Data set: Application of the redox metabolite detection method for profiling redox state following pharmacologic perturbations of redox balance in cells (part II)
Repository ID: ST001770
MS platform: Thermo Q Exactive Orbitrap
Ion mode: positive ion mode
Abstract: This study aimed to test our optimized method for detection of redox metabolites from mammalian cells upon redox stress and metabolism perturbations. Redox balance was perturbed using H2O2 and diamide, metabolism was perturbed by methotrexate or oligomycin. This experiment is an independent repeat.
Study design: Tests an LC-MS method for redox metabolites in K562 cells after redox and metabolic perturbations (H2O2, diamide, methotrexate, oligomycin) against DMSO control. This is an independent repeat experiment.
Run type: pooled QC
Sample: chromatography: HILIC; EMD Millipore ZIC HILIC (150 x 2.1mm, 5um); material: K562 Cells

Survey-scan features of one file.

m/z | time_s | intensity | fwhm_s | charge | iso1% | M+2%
235.080 | 628 | 3.8e4 | 18 | - | - | -
217.107 | 628 | 3.4e4 | 9 | - | - | -
228.195 | 630 | 1.7e5 | 341 | - | - | -
253.008 | 630 | 1.5e5 | 22 | - | - | -
164.067 | 630 | 1.2e5 | 31 | - | - | -
208.044 | 630 | 1.1e5 | 15 | - | - | -
278.011 | 630 | 1.1e5 | 20 | - | - | -
235.056 | 630 | 9.7e4 | 22 | - | - | -
582.272 | 630 | 8.6e4 | 20 | - | - | -
156.987 | 630 | 8.1e4 | 20 | - | - | -
274.989 | 630 | 7.5e4 | 18 | - | - | -
142.026 | 630 | 7.4e4 | 13 | - | - | -
172.133 | 630 | 7.1e4 | 245 | - | - | -
125.038 | 630 | 6.7e4 | 31 | - | - | -
141.051 | 630 | 6.3e4 | 37 | - | - | -
492.007 | 630 | 5.7e4 | 13 | - | - | -
241.048 | 630 | 5.5e4 | 9 | - | - | -
451.007 | 630 | 5.4e4 | 18 | - | - | -
144.987 | 630 | 5.1e4 | 18 | - | - | -
365.206 | 630 | 4.7e4 | 24 | - | - | -
164.008 | 630 | 4.6e4 | 9 | - | - | -
513.976 | 630 | 4.3e4 | 13 | - | - | -
274.974 | 630 | 4.3e4 | 13 | - | - | -
181.008 | 630 | 4.1e4 | 20 | - | - | -
276.977 | 630 | 3.9e4 | 15 | - | - | -
128.070 | 630 | 3.8e4 | 18 | - | - | -
147.171 | 630 | 3.6e4 | 9 | - | - | -
228.017 | 630 | 3.5e4 | 11 | - | - | -
142.086 | 630 | 3.4e4 | 13 | - | - | -
203.223 | 632 | 2.6e5 | 22 | - | - | -
128.953 | 632 | 2.0e5 | 24 | - | - | -
162.929 | 632 | 4.7e4 | 20 | - | - | -
532.438 | 632 | 4.6e4 | 17 | - | - | -
684.200 | 632 | 4.5e4 | 33 | - | - | -
316.187 | 632 | 4.4e4 | 11 | - | - | -
600.282 | 632 | 4.1e4 | 11 | - | - | -
336.325 | 632 | 3.6e4 | 20 | - | - | -
147.162 | 634 | 1.7e5 | 26 | - | - | -
104.110 | 634 | 7.9e4 | 11 | - | - | -
338.075 | 634 | 7.1e4 | 13 | - | - | -
